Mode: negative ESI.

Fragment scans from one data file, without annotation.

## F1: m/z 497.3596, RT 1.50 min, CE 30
60.9020  629 | 76.9393  475 | 109.0381  536 | 133.0410  499 | 150.1147  489 | 169.9151  554 | 209.2326  1000 | 299.8378  552 | 488.2867  591

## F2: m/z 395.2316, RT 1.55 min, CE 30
61.9871  1000 | 63.0216  491 | 68.1015  512 | 71.0450  556 | 74.0312  471 | 245.2403  510 | 324.9559  554 | 332.7038  501 | 352.7797  491

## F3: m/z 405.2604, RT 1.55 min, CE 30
57.9661  249 | 60.0565  263 | 61.9871  1000 | 76.9615  296 | 108.1446  274 | 181.0400  289 | 289.7027  313 | 304.2357  287

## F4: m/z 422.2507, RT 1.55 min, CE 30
61.9872  1000 | 65.9628  158 | 112.0628  158 | 116.0444  155 | 125.9433  140 | 153.8279  151 | 178.9958  166 | 209.2305  349 | 239.8702  152 | 375.0302  168 | 411.9819  168

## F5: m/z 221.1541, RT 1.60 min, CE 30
66.0862  70 | 68.0679  81 | 70.9067  82 | 131.1431  100 | 209.2280  94 | 221.1539  1000

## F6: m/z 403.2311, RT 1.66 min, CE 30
58.0503  255 | 58.0521  245 | 65.9874  246 | 71.0306  280 | 170.0001  259 | 268.2964  265 | 403.2303  1000

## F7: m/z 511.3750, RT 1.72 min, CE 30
50.9117  582 | 68.9744  778 | 70.0805  587 | 93.1116  681 | 94.9894  577 | 108.0042  594 | 199.2317  601 | 209.2308  1000 | 245.9177  649 | 328.0751  626 | 503.4344  731

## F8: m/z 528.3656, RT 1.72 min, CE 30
60.8903  133 | 61.9871  1000 | 120.9783  147 | 180.9102  154 | 209.2285  179 | 220.1225  125 | 221.9122  131 | 239.9195  161 | 302.1469  141 | 437.8719  159

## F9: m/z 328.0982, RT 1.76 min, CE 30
56.0069  235 | 67.0343  219 | 99.9244  1000 | 115.9193  807 | 116.9273  932 | 120.0550  215 | 151.8488  235 | 199.1699  606 | 209.2268  337

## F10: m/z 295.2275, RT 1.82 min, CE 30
52.9361  82 | 57.0464  82 | 167.1170  86 | 226.2695  76 | 295.2275  1000

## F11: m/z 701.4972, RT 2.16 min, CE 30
65.9836  892 | 70.9874  726 | 71.0457  1000 | 87.1052  643 | 94.0290  859 | 106.9022  682 | 216.0040  859 | 245.0633  783 | 294.8190  884

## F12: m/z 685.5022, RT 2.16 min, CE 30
62.9186  741 | 62.9242  750 | 68.9719  824 | 70.9969  821 | 83.9615  782 | 166.9243  737 | 214.0475  687 | 240.0278  1000 | 402.8860  773 | 451.2700  950 | 499.3403  804 | 601.0404  940 | 645.5607  845

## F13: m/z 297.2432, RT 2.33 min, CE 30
55.0301  81 | 59.0126  1000 | 93.9024  87 | 138.8572  86 | 152.9264  73 | 185.9325  86 | 209.2314  120 | 297.2435  448

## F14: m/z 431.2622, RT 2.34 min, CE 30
80.9737  211 | 138.0646  215 | 161.1230  210 | 241.1896  237 | 271.9104  213 | 313.8419  228 | 352.7467  246 | 431.2622  1000

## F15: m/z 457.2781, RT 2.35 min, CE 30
67.0597  51 | 221.0999  41 | 281.6983  50 | 457.2781  1000

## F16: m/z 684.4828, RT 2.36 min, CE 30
61.9871  1000 | 62.9242  90 | 62.9443  97 | 71.1013  90 | 77.1047  86 | 83.9163  84 | 88.0053  99 | 137.1284  93 | 209.2308  193 | 436.0727  98 | 585.6150  109

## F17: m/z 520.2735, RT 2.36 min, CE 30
64.9546  425 | 284.2878  527 | 317.1530  488 | 327.7359  537 | 373.1829  1000 | 406.2127  475

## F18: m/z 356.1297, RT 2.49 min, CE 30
60.9176  187 | 63.0482  184 | 99.9245  1000 | 107.8854  156 | 115.9195  671 | 116.9273  772 | 130.0261  189 | 209.2310  345 | 227.2008  479 | 252.0283  182 | 300.2038  201 | 330.1498  333

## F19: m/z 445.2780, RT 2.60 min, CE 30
78.9032  110 | 88.1250  118 | 89.8826  106 | 112.0083  136 | 114.9329  135 | 148.9143  120 | 203.9996  132 | 209.2275  300 | 397.0477  134 | 445.2769  1000

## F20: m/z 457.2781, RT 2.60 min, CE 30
164.1813  149 | 221.9002  138 | 381.8148  170 | 457.2780  1000

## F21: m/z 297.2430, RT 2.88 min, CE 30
71.0490  237 | 194.2455  117 | 207.0501  119 | 251.2379  118 | 253.2532  380 | 297.2429  1000

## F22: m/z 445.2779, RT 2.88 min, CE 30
70.0363  37 | 209.2264  68 | 315.0906  39 | 342.1324  40 | 359.1682  106 | 359.3275  42 | 392.1674  45 | 445.2779  1000

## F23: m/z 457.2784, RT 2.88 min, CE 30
53.9605  73 | 58.9072  70 | 143.8814  74 | 147.9699  79 | 158.2079  68 | 275.2549  79 | 333.4012  75 | 457.2777  1000

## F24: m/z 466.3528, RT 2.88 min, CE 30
50.9163  107 | 58.0699  133 | 65.9017  161 | 65.9128  137 | 68.9764  147 | 81.0071  117 | 95.9135  130 | 99.0074  1000 | 125.0960  145 | 146.8894  129 | 169.0864  233 | 171.1018  125 | 171.2008  139 | 178.8336  154 | 202.8268  121 | 209.2245  157 | 209.2337  178 | 255.1735  124 | 294.9676  128 | 297.8076  124 | 412.3460  130 | 413.3604  134

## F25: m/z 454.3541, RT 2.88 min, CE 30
53.0624  147 | 71.0271  136 | 71.0298  151 | 107.0526  136 | 113.0959  1000 | 199.8644  137 | 209.2343  140 | 342.3267  133

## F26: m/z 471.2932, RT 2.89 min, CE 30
104.1424  141 | 139.8211  132 | 184.1533  156 | 209.2286  229 | 278.6916  153 | 392.7947  158 | 461.3948  164 | 471.2927  1000

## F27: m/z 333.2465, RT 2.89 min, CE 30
55.0096  116 | 58.9705  143 | 65.9138  122 | 79.9561  660 | 159.0819  99 | 315.9080  118 | 333.2465  1000

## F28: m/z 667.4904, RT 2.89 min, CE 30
57.9377  365 | 65.9009  472 | 73.0909  377 | 106.1106  346 | 191.1076  392 | 209.2211  354 | 209.2318  1000 | 392.0698  457 | 417.1755  387 | 487.7313  362 | 538.3047  409

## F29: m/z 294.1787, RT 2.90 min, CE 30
79.8753  430 | 81.9518  478 | 116.0764  511 | 141.0112  488 | 147.9192  464 | 221.1495  622 | 222.1572  1000 | 237.1077  777 | 292.0215  446

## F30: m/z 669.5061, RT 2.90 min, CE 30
58.9068  831 | 71.0363  726 | 116.0807  844 | 199.1442  682 | 209.2278  1000 | 209.2373  686 | 214.2052  808 | 262.7224  845 | 333.0060  884

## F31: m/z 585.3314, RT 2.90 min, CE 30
77.9474  176 | 126.9229  209 | 151.1117  191 | 209.2331  351 | 219.1145  203 | 521.3167  1000

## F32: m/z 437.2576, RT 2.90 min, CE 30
95.0614  37 | 251.0764  35 | 317.7723  32 | 323.0800  94 | 329.1976  110 | 332.7694  34 | 347.2079  1000 | 373.7816  30 | 407.1762  38 | 421.2268  83 | 437.2579  113

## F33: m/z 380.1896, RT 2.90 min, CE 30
79.9721  107 | 99.9246  134 | 116.9273  1000 | 142.9300  127 | 209.2299  145 | 242.2842  117 | 380.1891  345

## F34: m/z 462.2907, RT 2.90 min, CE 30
60.9085  121 | 83.8777  90 | 97.8646  88 | 209.2320  185 | 294.6899  96 | 331.4027  106 | 359.7008  88 | 376.1811  101 | 387.9405  83 | 397.3253  95 | 412.8024  100 | 462.2956  1000

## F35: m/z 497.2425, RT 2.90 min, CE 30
67.0278  735 | 81.0970  727 | 149.0162  727 | 156.0450  736 | 179.8633  1000 | 193.1429  688 | 232.9974  779 | 357.6764  873 | 478.7172  746

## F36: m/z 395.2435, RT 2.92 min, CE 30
59.0126  1000 | 65.0822  96 | 67.0987  105 | 68.9788  97 | 93.0070  96 | 131.9906  116 | 135.0650  196 | 169.9797  99 | 209.2268  166 | 245.9984  98 | 269.0923  114 | 277.1805  143 | 395.2440  499

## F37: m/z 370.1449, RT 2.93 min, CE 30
55.0334  288 | 63.0813  257 | 99.9246  771 | 115.9193  1000 | 116.9271  696 | 196.1745  258 | 218.8401  301 | 224.8636  246 | 241.2166  351 | 255.8289  250 | 344.1656  368 | 370.1466  309

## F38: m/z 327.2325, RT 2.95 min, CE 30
58.9249  417 | 92.9993  371 | 94.9738  391 | 116.8408  421 | 167.8583  376 | 197.1073  380 | 259.0883  444 | 281.1242  498 | 283.2424  778 | 327.2325  1000

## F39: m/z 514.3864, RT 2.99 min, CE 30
52.0707  219 | 56.9138  218 | 61.9871  1000 | 92.0755  230 | 108.0482  234 | 148.0038  206 | 447.8195  241 | 454.5008  252 | 494.4774  250

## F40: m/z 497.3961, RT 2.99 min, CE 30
64.0089  846 | 64.0175  817 | 122.0712  768 | 172.0220  866 | 190.7825  900 | 336.9620  844 | 343.2049  909 | 361.7200  1000 | 426.6663  891

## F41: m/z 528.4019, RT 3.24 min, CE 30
61.9871  1000 | 97.1121  135 | 204.0224  137 | 217.9331  146 | 217.9462  124 | 484.5379  139

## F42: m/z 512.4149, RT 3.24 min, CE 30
58.0575  711 | 74.0935  814 | 75.1030  829 | 166.0951  934 | 200.1572  735 | 203.8624  1000 | 274.1590  914

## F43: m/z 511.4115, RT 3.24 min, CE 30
197.0450  216 | 209.2236  268 | 209.2337  354 | 237.2888  194 | 284.9951  220 | 293.0504  259 | 389.7182  223 | 400.0957  181 | 465.2528  1000

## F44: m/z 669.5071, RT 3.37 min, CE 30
106.1239  484 | 112.9840  797 | 136.1495  551 | 154.8371  477 | 170.1170  588 | 179.1966  476 | 184.9245  462 | 209.2254  1000 | 209.2355  656 | 217.9735  501 | 218.1996  478 | 408.7815  724 | 500.5246  527 | 608.6756  659 | 619.7839  627

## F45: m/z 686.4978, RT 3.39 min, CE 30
61.9871  1000 | 112.0660  82 | 174.1579  79 | 183.9698  80 | 328.6878  79 | 367.0744  84 | 369.9119  89 | 545.0023  93

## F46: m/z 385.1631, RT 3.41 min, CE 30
99.9245  579 | 100.9246  367 | 115.9193  1000 | 116.9196  296 | 116.9272  574 | 117.9276  522 | 124.1532  247 | 125.0253  266 | 209.2299  553 | 243.9063  277 | 359.1825  374 | 385.1644  426

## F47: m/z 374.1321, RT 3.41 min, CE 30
80.9491  234 | 82.8946  233 | 82.9858  243 | 96.9518  242 | 99.9245  897 | 101.9366  243 | 116.9275  385 | 118.8986  418 | 119.0003  240 | 121.8971  302 | 135.9012  567 | 251.7727  244 | 270.0326  248 | 338.1555  321 | 357.9038  279 | 374.1320  1000

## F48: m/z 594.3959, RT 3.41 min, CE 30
53.0579  112 | 65.9066  129 | 65.9393  143 | 65.9601  150 | 81.0351  150 | 89.0983  134 | 91.0727  133 | 96.8542  152 | 99.9245  1000 | 110.9491  169 | 198.2278  131 | 209.2325  191 | 338.1554  231 | 374.9669  122 | 399.3525  160 | 519.2048  145 | 555.5848  172 | 594.3975  422

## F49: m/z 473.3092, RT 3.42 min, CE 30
69.9446  268 | 74.0970  280 | 99.0873  289 | 293.0615  281 | 324.2998  355 | 386.9303  322 | 473.3102  1000

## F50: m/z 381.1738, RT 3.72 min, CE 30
53.9838  144 | 73.9176  153 | 99.9244  507 | 115.9193  399 | 116.9272  1000 | 119.9563  151 | 177.1453  147 | 381.1728  588

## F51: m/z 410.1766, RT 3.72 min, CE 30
74.9502  285 | 84.1007  301 | 99.9246  820 | 106.0798  279 | 115.9195  686 | 116.9273  1000 | 191.0846  323 | 218.7772  263 | 265.7741  322 | 278.9674  286 | 301.9722  288 | 342.7242  314 | 379.2646  329 | 384.1971  403

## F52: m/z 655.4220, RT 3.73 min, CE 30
56.9182  45 | 59.0126  1000 | 69.0271  44 | 82.8790  46 | 87.0439  109 | 152.0902  51 | 205.1591  114 | 277.1809  551 | 307.1122  50 | 347.2220  159 | 437.2533  151 | 564.1840  47 | 655.4205  396

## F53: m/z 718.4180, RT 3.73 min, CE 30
57.0295  64 | 61.9871  1000 | 71.0836  70 | 192.8317  66 | 197.2317  93 | 336.2274  70 | 370.1431  66 | 579.6406  78

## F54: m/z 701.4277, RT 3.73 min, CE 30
74.0415  971 | 189.9515  950 | 456.7553  984 | 498.9102  939 | 575.8796  1000 | 608.6737  902

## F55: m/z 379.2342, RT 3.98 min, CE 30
64.0187  948 | 171.8991  900 | 185.0925  897 | 201.9791  988 | 242.8738  1000

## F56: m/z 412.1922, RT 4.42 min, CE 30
56.9738  81 | 62.8908  71 | 68.0908  95 | 99.9245  965 | 100.0202  83 | 115.9194  585 | 116.9272  1000 | 209.2267  152 | 254.2272  99 | 283.2635  210 | 376.4203  80 | 386.2119  229 | 412.1913  184

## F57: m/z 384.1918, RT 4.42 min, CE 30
52.0483  129 | 70.9147  110 | 99.9246  641 | 100.9246  276 | 115.9194  434 | 116.9196  187 | 116.9272  1000 | 117.9273  384 | 176.1966  141 | 277.3318  116 | 296.0036  118 | 384.1923  966

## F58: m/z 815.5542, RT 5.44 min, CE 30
63.0342  130 | 108.9141  125 | 112.9844  1000 | 119.0138  122 | 150.0825  147 | 236.9519  156 | 548.8863  130 | 556.0880  132 | 676.4611  154

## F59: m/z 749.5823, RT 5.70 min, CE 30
53.9317  42 | 78.9578  1000 | 168.0422  644 | 316.7143  46 | 689.5588  591

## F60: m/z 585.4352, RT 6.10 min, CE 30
61.0213  305 | 61.9871  621 | 68.9239  261 | 68.9727  272 | 88.9821  256 | 313.1568  273 | 328.2153  297 | 348.3053  270 | 361.9189  313 | 426.8635  333 | 530.1205  343 | 585.4344  1000
